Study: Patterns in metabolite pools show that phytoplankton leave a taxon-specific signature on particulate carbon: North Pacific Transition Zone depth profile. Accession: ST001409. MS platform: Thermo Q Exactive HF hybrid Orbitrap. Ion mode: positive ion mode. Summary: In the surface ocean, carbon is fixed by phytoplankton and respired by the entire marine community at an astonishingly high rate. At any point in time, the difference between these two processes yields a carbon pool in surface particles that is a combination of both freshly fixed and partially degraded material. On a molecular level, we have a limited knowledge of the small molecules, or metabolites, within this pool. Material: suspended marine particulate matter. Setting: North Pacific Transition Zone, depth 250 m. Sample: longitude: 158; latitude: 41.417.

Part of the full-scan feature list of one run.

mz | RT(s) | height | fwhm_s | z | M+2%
765.994 | 884 | 9.6e4 | 14 | 1 | -
814.901 | 884 | 9.2e4 | 23 | - | -
880.988 | 884 | 8.9e4 | 14 | 1 | -
665.839 | 884 | 3.6e4 | 25 | - | -
231.994 | 885 | 7.7e4 | 19 | - | -
678.888 | 885 | 4.9e4 | 22 | - | -
368.905 | 885 | 4.8e4 | 31 | - | -
310.952 | 885 | 4.7e4 | 17 | - | -
535.895 | 885 | 4.7e4 | 23 | - | -
132.633 | 885 | 4.2e4 | 9 | - | -
461.982 | 885 | 4.1e4 | 10 | - | -
294.938 | 885 | 4.0e4 | 36 | - | -
133.425 | 885 | 3.8e4 | 6 | - | -
611.860 | 885 | 3.8e4 | 8 | - | -
274.274 | 885 | 2.9e4 | 69 | - | -
512.897 | 885 | 2.9e4 | 12 | - | -
584.913 | 886 | 1.3e5 | 24 | - | -
482.001 | 886 | 1.0e5 | 19 | - | -
73.532 | 886 | 7.2e4 | 20 | - | -
875.445 | 886 | 6.3e4 | 8 | - | -
101.108 | 886 | 4.5e4 | 82 | - | -
321.984 | 886 | 3.6e4 | 18 | - | -
409.931 | 886 | 3.2e4 | 31 | - | -
161.059 | 886 | 2.7e4 | 10 | - | -
551.873 | 886 | 2.7e4 | 7 | - | -
448.899 | 887 | 1.1e5 | 21 | - | -
369.955 | 887 | 4.2e4 | 31 | - | -
279.019 | 887 | 3.4e4 | 84 | - | -
114.055 | 887 | 2.7e4 | 8 | - | -
95.049 | 887 | 2.7e4 | 6 | - | -
213.094 | 888 | 6.4e4 | 11 | - | -
241.003 | 888 | 5.3e4 | 33 | - | -
170.118 | 888 | 3.3e4 | 8 | - | -
366.009 | 888 | 3.2e4 | 9 | - | -
136.076 | 888 | 2.8e4 | 58 | - | -
172.153 | 888 | 2.7e4 | 12 | - | -
239.128 | 888 | 2.5e4 | 19 | - | -
296.972 | 889 | 9.2e4 | 30 | - | -
713.888 | 889 | 7.4e4 | 23 | - | -
115.061 | 889 | 3.9e4 | 14 | - | -
450.896 | 889 | 3.3e4 | 8 | - | -
156.138 | 889 | 3.3e4 | 129 | - | -
105.954 | 890 | 1.1e5 | 560 | - | -
597.960 | 890 | 9.3e4 | 30 | - | -
320.989 | 890 | 4.7e4 | 23 | - | -
134.032 | 890 | 4.1e4 | 30 | - | -
625.840 | 890 | 2.6e4 | 5 | - | -
700.861 | 890 | 4.3e4 | 82 | - | -
180.159 | 890 | 3.3e4 | 65 | - | -
353.207 | 890 | 3.1e4 | 17 | - | -
175.098 | 890 | 2.7e4 | 20 | - | -
367.971 | 892 | 1.0e5 | 30 | - | -
211.097 | 892 | 3.6e4 | 211 | - | -
166.086 | 892 | 3.1e4 | 18 | - | -
228.232 | 892 | 2.7e4 | 12 | - | -
295.976 | 892 | 5.6e4 | 28 | - | -
513.893 | 892 | 4.1e4 | 97 | - | -
147.931 | 892 | 3.5e4 | 56 | - | -
368.957 | 892 | 3.3e4 | 18 | - | -
261.005 | 893 | 6.2e4 | 43 | - | -
111.039 | 893 | 5.5e4 | 27 | - | -
292.048 | 893 | 5.2e4 | 36 | - | -
874.445 | 893 | 4.8e4 | 18 | - | -
701.955 | 893 | 3.4e4 | 8 | - | -
120.982 | 893 | 2.9e4 | 13 | - | -
442.869 | 894 | 1.1e5 | 88 | - | -
145.979 | 894 | 1.0e5 | 272 | - | -
177.054 | 894 | 6.4e4 | 45 | - | -
702.856 | 894 | 3.0e4 | 30 | - | -
107.061 | 894 | 2.5e4 | 21 | - | -
444.867 | 895 | 8.5e4 | 76 | - | -
461.928 | 895 | 5.0e4 | 43 | - | -
115.059 | 895 | 5.0e4 | 6 | - | -
120.102 | 895 | 3.2e4 | 5 | - | -
482.966 | 896 | 9.6e4 | 32 | - | -
181.122 | 896 | 3.2e4 | 424 | - | -
495.870 | 897 | 4.9e4 | 72 | - | -
235.951 | 897 | 3.7e4 | 40 | - | -
106.065 | 897 | 3.0e4 | 16 | - | -
152.071 | 897 | 3.0e4 | 107 | - | -
450.896 | 897 | 2.6e4 | 8 | - | -
133.425 | 897 | 2.5e4 | 6 | - | -
326.844 | 898 | 2.8e4 | 87 | - | -
243.207 | 898 | 2.7e4 | 57 | - | -
114.055 | 898 | 2.5e4 | 94 | - | -
151.112 | 899 | 2.9e4 | 17 | - | -
511.896 | 900 | 8.5e4 | 43 | - | -
324.846 | 900 | 6.8e4 | 51 | - | -
179.010 | 900 | 5.6e4 | 38 | - | -
280.958 | 900 | 3.1e4 | 42 | - | -
141.066 | 900 | 3.0e4 | 21 | - | -
186.160 | 900 | 2.8e4 | 12 | - | -
95.049 | 900 | 2.8e4 | 12 | - | -
264.014 | 901 | 4.7e4 | 45 | - | -
180.113 | 901 | 3.3e4 | 15 | - | -
134.071 | 901 | 3.1e4 | 16 | - | -
251.985 | 902 | 5.1e4 | 65 | - | -
339.921 | 902 | 3.8e4 | 38 | - | -
171.102 | 902 | 2.8e4 | 61 | - | -
626.889 | 902 | 2.7e4 | 22 | - | -
266.007 | 904 | 3.2e4 | 14 | - | -
321.984 | 904 | 2.7e4 | 9 | - | -
161.970 | 904 | 8.2e4 | 51 | - | -
261.997 | 904 | 4.6e4 | 48 | - | -
227.521 | 904 | 3.5e4 | 17 | - | -
172.181 | 904 | 2.8e4 | 8 | - | -
336.326 | 904 | 2.5e4 | 14 | - | -
180.102 | 905 | 2.9e4 | 73 | - | -
295.988 | 905 | 2.8e4 | 11 | - | -
138.091 | 907 | 3.2e4 | 108 | - | -
167.107 | 908 | 3.8e4 | 141 | - | -
177.113 | 908 | 2.6e4 | 7 | - | -
158.096 | 908 | 2.5e4 | 5 | - | -
139.112 | 908 | 2.5e4 | 5 | - | -
95.049 | 909 | 3.8e4 | 19 | - | -
181.108 | 909 | 3.1e4 | 101 | - | -
422.898 | 910 | 6.6e4 | 35 | - | -
220.024 | 910 | 4.9e4 | 46 | - | -
266.977 | 911 | 5.3e4 | 14 | - | -
404.987 | 913 | 3.0e4 | 7 | - | -
113.035 | 913 | 2.6e4 | 9 | - | -
223.977 | 914 | 1.4e5 | 94 | - | -
223.005 | 914 | 8.5e4 | 54 | - | -
222.008 | 914 | 6.5e4 | 51 | - | -
340.944 | 914 | 2.8e4 | 11 | - | -
149.931 | 915 | 3.2e4 | 66 | - | -
134.071 | 916 | 3.1e4 | 105 | - | -
126.075 | 916 | 2.9e4 | 52 | - | -
169.097 | 916 | 2.7e4 | 7 | - | -
236.985 | 917 | 4.8e4 | 46 | - | -
116.082 | 917 | 2.5e4 | 4 | - | -
354.940 | 918 | 8.9e4 | 61 | - | -
154.044 | 919 | 3.3e4 | 19 | - | -
227.520 | 919 | 2.9e4 | 5 | - | -
96.081 | 919 | 2.8e4 | 20 | - | -
170.118 | 920 | 3.6e4 | 81 | - | -
153.066 | 920 | 3.1e4 | 26 | - | -
91.030 | 920 | 3.1e4 | 39 | - | -
162.103 | 920 | 2.9e4 | 88 | - | -
123.117 | 920 | 2.5e4 | 23 | - | -
210.113 | 920 | 2.4e4 | 28 | - | -
82.066 | 921 | 2.8e4 | 33 | - | -
147.978 | 922 | 5.1e4 | 143 | - | -
312.910 | 922 | 4.9e4 | 63 | - | -
190.050 | 922 | 3.7e4 | 100 | - | -
168.113 | 922 | 3.5e4 | 75 | - | -
186.160 | 922 | 3.2e4 | 55 | - | -
139.988 | 922 | 2.7e4 | 21 | - | -
213.094 | 923 | 6.5e4 | 45 | - | -
397.912 | 923 | 6.4e4 | 38 | - | -
399.912 | 923 | 5.8e4 | 32 | - | -
95.049 | 923 | 3.2e4 | 16 | - | -
141.091 | 923 | 2.9e4 | 8 | - | -
811.908 | 924 | 2.8e4 | 6 | - | -
166.086 | 926 | 3.3e4 | 82 | - | -
155.082 | 926 | 2.8e4 | 11 | - | -
137.082 | 926 | 2.5e4 | 18 | - | -
191.093 | 927 | 2.8e4 | 29 | - | -
585.875 | 928 | 3.4e4 | 22 | - | -
123.055 | 928 | 3.3e4 | 24 | - | -
139.050 | 928 | 3.3e4 | 187 | - | -
236.916 | 929 | 7.8e4 | 107 | - | -
353.207 | 929 | 3.8e4 | 44 | - | -
183.161 | 929 | 2.9e4 | 73 | - | -
180.113 | 929 | 2.8e4 | 28 | - | -
143.004 | 929 | 2.8e4 | 32 | - | -
189.160 | 929 | 2.6e4 | 12 | - | -
113.035 | 930 | 2.7e4 | 47 | - | -
313.176 | 931 | 4.5e4 | 68 | - | -
356.938 | 931 | 3.7e4 | 80 | - | -
126.091 | 931 | 2.8e4 | 57 | - | -
227.519 | 931 | 2.6e4 | 25 | - | -
277.199 | 932 | 3.8e4 | 104 | - | -
284.295 | 932 | 3.6e4 | 239 | - | -
280.264 | 933 | 8.4e4 | 76 | - | -
150.113 | 933 | 3.2e4 | 45 | - | -
815.855 | 933 | 2.7e4 | 27 | - | -
74.072 | 934 | 4.7e4 | 94 | - | -
222.149 | 934 | 2.9e4 | 27 | - | -
384.221 | 934 | 2.8e4 | 84 | - | -
101.060 | 934 | 2.6e4 | 25 | - | -
94.546 | 935 | 1.4e5 | 16 | - | -
73.077 | 935 | 3.5e4 | 70 | - | -
151.112 | 935 | 2.6e4 | 53 | - | -
256.264 | 936 | 3.1e4 | 314 | - | -
609.862 | 936 | 2.9e4 | 35 | - | -
142.123 | 936 | 2.6e4 | 58 | - | -
368.942 | 936 | 2.5e4 | 31 | - | -
655.833 | 936 | 2.4e4 | 14 | - | -
241.155 | 937 | 7.3e4 | 257 | - | -
141.066 | 937 | 2.8e4 | 49 | - | -
133.097 | 937 | 2.8e4 | 5 | - | -
336.326 | 937 | 2.6e4 | 27 | - | -
116.082 | 937 | 2.5e4 | 83 | - | -
192.888 | 938 | 5.5e4 | 182 | - | -
158.081 | 939 | 2.8e4 | 49 | - | -
188.128 | 939 | 2.7e4 | 99 | - | -
184.030 | 940 | 1.3e5 | 188 | - | -
398.994 | 940 | 2.8e4 | 44 | - | -
156.991 | 940 | 2.4e4 | 72 | - | -
